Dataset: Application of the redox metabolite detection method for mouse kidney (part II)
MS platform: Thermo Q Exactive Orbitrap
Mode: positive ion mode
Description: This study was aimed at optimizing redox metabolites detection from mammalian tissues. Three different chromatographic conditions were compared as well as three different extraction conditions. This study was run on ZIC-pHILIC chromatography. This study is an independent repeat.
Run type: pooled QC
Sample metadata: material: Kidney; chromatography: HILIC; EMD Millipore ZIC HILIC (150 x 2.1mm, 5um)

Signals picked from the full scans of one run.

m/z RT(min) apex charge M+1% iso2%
424.986 10.61 7.8e4 - - -
443.943 10.61 7.3e4 - - -
209.059 10.61 7.3e4 - - -
314.123 10.61 6.4e4 - - -
157.122 10.61 6.2e4 - - -
243.026 10.65 5.2e5 - - -
402.056 10.65 4.1e5 - - -
434.142 10.65 3.8e5 - - -
263.123 10.65 3.8e5 - - -
384.150 10.65 3.6e5 - - -
176.961 10.65 2.7e5 - - -
353.065 10.65 2.6e5 - - -
299.970 10.65 2.3e5 - - -
325.160 10.65 2.3e5 - - -
305.109 10.65 1.9e5 - - -
212.032 10.65 1.8e5 - - -
283.967 10.65 1.8e5 - - -
347.072 10.65 1.8e5 - - -
303.118 10.65 1.5e5 - - -
170.021 10.65 1.5e5 - - -
401.918 10.65 1.5e5 - - -
325.062 10.65 1.4e5 - - -
306.094 10.65 1.4e5 - - -
145.049 10.65 1.3e5 - - -
379.936 10.65 1.3e5 - - -
473.904 10.65 1.2e5 - - -
424.039 10.65 1.1e5 - - -
524.927 10.65 1.0e5 - - -
321.952 10.65 9.6e4 - - -
234.144 10.65 9.1e4 - - -
208.045 10.65 8.2e4 - - -
543.076 10.65 8.2e4 - - -
195.968 10.65 7.6e4 - - -
350.072 10.65 7.4e4 - - -
455.094 10.65 6.8e4 - - -
476.093 10.65 6.7e4 - - -
392.166 10.65 6.4e4 - - -
398.043 10.65 6.4e4 - - -
245.113 10.65 6.3e4 - - -
200.184 10.65 6.2e4 - - -
335.074 10.68 4.7e5 - - -
283.019 10.68 3.0e5 - - -
109.028 10.68 2.3e5 - - -
414.884 10.68 1.3e5 - - -
278.063 10.68 1.3e5 - - -
353.155 10.68 1.2e5 - - -
256.928 10.68 9.6e4 - - -
339.103 10.68 9.4e4 - - -
240.925 10.68 7.8e4 - - -
381.944 10.68 7.8e4 - - -
444.067 10.68 7.5e4 - - -
178.131 10.68 6.6e4 - - -
304.175 10.68 6.4e4 - - -
185.165 10.68 6.2e4 - - -
263.052 10.72 2.3e5 - - -
430.862 10.72 1.4e5 - - -
336.057 10.72 8.5e4 - - -
631.150 10.76 9.0e5 1 24 -
333.177 10.76 3.7e5 - - -
295.059 10.76 2.4e5 - - -
887.126 10.76 1.5e5 - - -
290.086 10.76 1.2e5 - - -
290.171 10.76 9.2e4 - - -
271.069 10.76 8.1e4 - - -
357.056 10.76 7.7e4 - - -
380.858 10.76 7.3e4 - - -
383.229 10.79 6.3e5 1 17 -
522.203 10.79 3.9e5 1 21 -
312.116 10.79 1.9e5 - - -
304.150 10.79 1.4e5 - - -
360.140 10.79 1.4e5 - - -
653.132 10.79 1.4e5 - - -
297.144 10.79 1.4e5 - - -
304.186 10.79 1.2e5 - - -
330.080 10.79 1.2e5 - - -
106.050 10.79 9.1e4 - - -
191.139 10.79 6.7e4 - - -
233.113 10.79 6.2e4 - - -
260.160 10.83 8.0e5 1 12 -
274.176 10.83 7.5e5 1 13 -
268.048 10.83 4.2e5 - - -
289.176 10.83 2.0e5 - - -
261.037 10.83 1.4e5 - - -
378.151 10.83 8.6e4 - - -
528.187 10.83 8.2e4 - - -
325.113 10.83 6.6e4 - - -
191.102 10.83 6.1e4 - - -
561.193 10.86 7.8e5 1 25 -
219.005 10.86 6.0e5 - - -
237.016 10.86 5.7e5 - - -
233.149 10.86 5.6e5 - - -
273.037 10.86 5.5e5 - - -
339.140 10.86 5.1e5 1 14 -
348.140 10.86 5.0e5 - - -
226.128 10.86 4.4e5 - - -
313.029 10.86 4.1e5 - - -
527.159 10.86 3.8e5 1 23 -
162.112 10.86 3.6e5 - - -
377.112 10.86 2.5e5 - - -
346.041 10.86 2.3e5 - - -
746.553 10.86 1.6e5 - - -
112.050 10.86 1.5e5 - - -
310.113 10.86 1.3e5 - - -
235.128 10.86 1.3e5 - - -
340.088 10.86 1.2e5 - - -
214.047 10.86 1.2e5 - - -
261.071 10.86 1.1e5 - - -
140.995 10.86 1.0e5 - - -
244.079 10.86 1.0e5 - - -
588.087 10.86 1.0e5 - - -
414.971 10.86 9.7e4 - - -
398.994 10.86 8.5e4 - - -
293.098 10.86 8.4e4 - - -
135.080 10.86 8.0e4 - - -
512.949 10.86 7.7e4 - - -
359.193 10.86 7.5e4 - - -
84.044 10.86 6.2e4 - - -
226.056 10.90 8.4e5 - - -
365.083 10.90 6.6e5 - - -
275.171 10.90 4.8e5 - - -
411.074 10.90 4.3e5 - - -
453.198 10.90 4.1e5 - - -
308.127 10.90 3.4e5 - - -
948.214 10.90 3.3e5 2 60 -
219.026 10.90 3.0e5 - - -
162.076 10.90 2.9e5 - - -
257.124 10.90 2.6e5 - - -
469.050 10.90 2.3e5 - - -
260.044 10.90 2.1e5 - - -
279.071 10.90 1.7e5 - - -
947.964 10.90 1.7e5 1 70 -
303.047 10.90 1.6e5 - - -
688.972 10.90 1.4e5 - - -
244.066 10.90 1.2e5 - - -
128.071 10.90 1.2e5 - - -
391.147 10.90 1.2e5 - - -
310.176 10.90 9.6e4 - - -
391.102 10.90 9.5e4 - - -
525.017 10.90 9.4e4 - - -
386.146 10.90 8.9e4 - - -
247.048 10.90 8.7e4 - - -
530.151 10.90 8.0e4 - - -
442.930 10.90 7.5e4 - - -
76.039 10.90 7.3e4 - - -
367.098 10.90 7.0e4 - - -
246.985 10.94 7.9e5 - - -
562.155 10.94 3.7e5 1 20 -
411.114 10.94 3.6e5 - - -
529.971 10.94 3.3e5 1 24 -
246.145 10.94 2.6e5 - - -
152.071 10.94 2.5e5 - - -
273.144 10.94 2.4e5 - - -
144.065 10.94 2.3e5 - - -
689.049 10.94 2.1e5 - - -
315.095 10.94 2.0e5 - - -
261.144 10.94 1.4e5 - - -
104.102 10.94 1.3e5 - - -
427.039 10.94 1.2e5 - - -
404.214 10.94 1.1e5 - - -
389.068 10.94 1.0e5 - - -
193.143 10.94 8.7e4 - - -
366.133 10.94 8.6e4 - - -
169.122 10.94 7.4e4 - - -
509.039 10.94 7.3e4 - - -
226.180 10.94 7.2e4 - - -
313.066 10.94 6.7e4 - - -
190.034 10.94 6.4e4 - - -
403.232 10.94 6.1e4 - - -
258.144 10.97 7.8e5 1 13 -
368.122 10.97 5.7e5 1 14 -
400.146 10.97 3.2e5 - - -
654.061 10.97 2.6e5 - - -
254.087 10.97 2.6e5 - - -
948.465 10.97 2.5e5 - - -
308.090 10.97 1.8e5 - - -
255.101 10.97 1.8e5 - - -
421.156 10.97 1.8e5 - - -
191.066 10.97 1.4e5 - - -
274.014 10.97 1.4e5 - - -
176.037 10.97 1.3e5 - - -
570.999 10.97 1.1e5 - - -
567.063 10.97 1.1e5 - - -
814.239 10.97 1.1e5 - - -
366.087 10.97 9.8e4 - - -
307.026 10.97 9.3e4 - - -
330.166 10.97 8.8e4 - - -
387.064 10.97 8.8e4 - - -
371.101 10.97 6.8e4 - - -
237.028 10.97 6.7e4 - - -
282.144 10.97 6.5e4 - - -
248.983 10.97 6.3e4 - - -
422.036 11.01 9.2e5 1 12 -
589.045 11.01 6.1e5 1 21 -
252.992 11.01 3.7e5 - - -
746.302 11.01 1.9e5 - - -
611.026 11.01 1.9e5 - - -
181.008 11.01 1.3e5 - - -
426.036 11.01 9.6e4 - - -
232.043 11.01 8.4e4 - - -
214.180 11.01 8.3e4 - - -
230.027 11.01 7.5e4 - - -
304.175 11.01 7.1e4 - - -
450.208 11.01 6.2e4 - - -
424.041 11.04 2.9e5 - - -
395.025 11.04 2.1e5 - - -
746.469 11.04 1.9e5 - - -
147.113 11.04 1.6e5 - - -
261.181 11.04 1.4e5 - - -
426.991 11.04 1.1e5 - - -
97.028 11.04 1.1e5 - - -
356.106 11.04 9.5e4 - - -
86.060 11.04 8.3e4 - - -
100.076 11.04 8.1e4 - - -
517.430 11.04 7.6e4 - - -
104.101 11.08 2.7e5 - - -
688.972 11.08 2.5e5 - - -
506.100 11.08 1.7e5 - - -
391.182 11.08 1.5e5 - - -
271.140 11.08 1.2e5 - - -
412.051 11.08 9.9e4 - - -
399.250 11.08 8.2e4 - - -
180.110 11.08 7.8e4 - - -
165.088 11.08 7.1e4 - - -
182.081 11.12 2.2e5 - - -
291.119 11.12 1.5e5 - - -
151.112 11.12 9.1e4 - - -
333.140 11.12 8.8e4 - - -
207.159 11.12 8.7e4 - - -
117.091 11.12 8.3e4 - - -
141.091 11.12 7.7e4 - - -
347.167 11.15 4.5e5 - - -
403.171 11.15 4.1e5 - - -
483.182 11.15 3.5e5 - - -
721.172 11.15 3.4e5 - - -
288.155 11.15 3.2e5 - - -
307.150 11.15 3.0e5 - - -
538.084 11.15 2.9e5 - - -
442.043 11.15 2.6e5 - - -
749.105 11.15 2.0e5 - - -
505.085 11.15 1.6e5 - - -
506.006 11.15 1.6e5 - - -
139.018 11.15 1.3e5 - - -
391.146 11.15 1.2e5 - - -
408.029 11.15 1.2e5 - - -
402.077 11.15 1.1e5 - - -
315.166 11.15 1.0e5 - - -
265.139 11.15 9.8e4 - - -
208.045 11.15 9.5e4 - - -
421.322 11.15 6.6e4 - - -
727.124 11.19 5.8e5 1 30 -
305.182 11.19 5.4e5 - - -
715.219 11.19 3.5e5 - - -
104.101 11.19 3.4e5 - - -
104.136 11.19 3.1e5 - - -
375.115 11.19 2.4e5 - - -
104.114 11.19 2.2e5 - - -
90.091 11.19 1.8e5 - - -
290.146 11.19 1.8e5 - - -
448.167 11.19 1.7e5 - - -
402.021 11.19 1.7e5 - - -
293.170 11.19 1.2e5 - - -
616.051 11.19 1.2e5 - - -
253.103 11.19 1.1e5 - - -
136.076 11.19 1.1e5 - - -
82.674 11.19 1.1e5 - - -
160.060 11.19 1.1e5 - - -
172.116 11.19 1.1e5 - - -
172.169 11.19 8.3e4 - - -
232.129 11.19 8.1e4 - - -
200.184 11.19 6.3e4 - - -
746.385 11.21 1.7e5 - - -
467.042 11.22 5.6e5 - - -
104.078 11.22 4.9e5 - - -
104.102 11.22 4.8e5 - - -
766.065 11.22 4.2e5 1 32 -
104.113 11.22 3.6e5 - - -
247.165 11.22 2.4e5 - - -
227.115 11.22 1.2e5 - - -
572.040 11.22 8.5e4 - - -
106.114 11.26 3.2e5 - - -
283.019 11.26 2.8e5 - - -
234.145 11.26 2.1e5 - - -
401.119 11.26 2.0e5 - - -
104.095 11.26 2.0e5 - - -
140.995 11.26 1.8e5 - - -
243.026 11.26 1.7e5 - - -
127.039 11.26 1.5e5 - - -
339.059 11.26 1.4e5 - - -
688.818 11.26 1.4e5 - - -
296.043 11.26 1.1e5 - - -
151.096 11.26 1.0e5 - - -
275.135 11.26 9.6e4 - - -
240.142 11.26 8.8e4 - - -
746.218 11.28 1.2e5 - - -
187.000 11.30 7.1e5 - - -
483.015 11.30 6.5e5 1 19 63
105.113 11.30 4.8e5 - - -
261.037 11.30 4.7e5 - - -
235.129 11.30 3.1e5 - - -
352.117 11.30 2.8e5 1 39 -
261.155 11.30 2.6e5 - - -
104.118 11.30 2.5e5 - - -
392.166 11.30 2.3e5 - - -
278.063 11.30 2.3e5 - - -
225.016 11.30 2.3e5 - - -
277.118 11.30 2.2e5 - - -
148.114 11.30 2.1e5 - - -
301.079 11.30 1.9e5 - - -
471.059 11.30 1.7e5 - - -
689.207 11.30 1.5e5 - - -
82.014 11.30 9.6e4 - - -
120.056 11.30 9.3e4 - - -
162.112 11.30 9.1e4 - - -
208.191 11.30 7.9e4 - - -
320.109 11.33 5.9e5 - - -
399.224 11.33 3.1e5 - - -
465.053 11.33 2.8e5 - - -
606.132 11.33 2.4e5 - - -
84.044 11.33 2.0e5 - - -
298.052 11.33 1.9e5 - - -
342.091 11.33 1.6e5 - - -
429.068 11.33 9.5e4 - - -
209.154 11.33 8.2e4 - - -
104.252 11.33 8.2e4 - - -
204.027 11.33 6.9e4 - - -
136.105 11.33 6.9e4 - - -
160.120 11.33 6.8e4 - - -
105.104 11.37 8.8e5 - - -
385.208 11.37 6.4e5 1 13 -
104.112 11.37 6.0e5 - - -
104.135 11.37 5.7e5 - - -
88.076 11.37 3.3e5 - - -
669.162 11.37 2.8e5 - - -
315.058 11.37 2.5e5 - - -
519.170 11.37 2.4e5 - - -
306.129 11.37 1.7e5 - - -
541.152 11.37 1.5e5 - - -
495.060 11.37 1.4e5 - - -
227.100 11.37 1.2e5 - - -
274.139 11.37 1.1e5 - - -
141.091 11.37 1.0e5 - - -
540.230 11.37 9.4e4 - - -
252.159 11.37 9.2e4 - - -
321.067 11.37 8.3e4 - - -
145.097 11.40 8.6e5 - - -
507.123 11.40 7.0e5 - - -
128.071 11.40 5.1e5 - - -
249.144 11.40 2.7e5 - - -
384.093 11.40 1.7e5 - - -
130.086 11.40 1.3e5 - - -
244.071 11.40 1.2e5 - - -
260.197 11.40 1.2e5 - - -
297.122 11.40 1.2e5 - - -
392.056 11.40 1.1e5 - - -
226.097 11.40 7.0e4 - - -
263.087 11.44 5.2e5 - - -
634.112 11.44 4.2e5 1 26 -
321.051 11.44 2.3e5 - - -
281.030 11.44 1.9e5 - - -
343.033 11.44 1.6e5 - - -
346.126 11.44 1.6e5 - - -
243.061 11.44 1.4e5 - - -
306.070 11.44 1.1e5 - - -
104.121 11.44 1.1e5 - - -
322.047 11.44 8.9e4 - - -
399.251 11.44 7.6e4 - - -
233.124 11.48 8.9e5 1 10 -
287.038 11.48 4.0e5 - - -
553.169 11.48 1.7e5 - - -
746.553 11.48 1.5e5 - - -
529.105 11.48 1.3e5 - - -
508.126 11.48 1.2e5 - - -
378.998 11.48 9.9e4 - - -
384.107 11.48 8.8e4 - - -
349.083 11.48 8.8e4 - - -
335.156 11.48 8.3e4 - - -
215.158 11.48 6.7e4 - - -
135.080 11.48 6.6e4 - - -
177.087 11.48 6.2e4 - - -
192.050 11.51 7.6e5 1 8 -
146.165 11.51 5.0e5 - - -
405.127 11.51 3.2e5 - - -
332.109 11.51 3.1e5 - - -
385.015 11.51 2.1e5 - - -
306.093 11.51 1.9e5 - - -
314.095 11.51 1.4e5 - - -
328.075 11.51 9.3e4 - - -
402.162 11.51 8.2e4 - - -
333.084 11.55 5.2e5 - - -
307.161 11.55 2.0e5 - - -
372.101 11.55 9.4e4 - - -
350.119 11.55 8.4e4 - - -
220.925 11.55 8.3e4 - - -
689.050 11.55 8.0e4 - - -
355.066 11.55 7.0e4 - - -
399.347 11.55 6.4e4 - - -
90.091 11.55 6.2e4 - - -
262.139 11.58 9.3e5 1 13 -
191.103 11.58 6.7e5 - - -
265.111 11.58 6.3e5 1 16 -
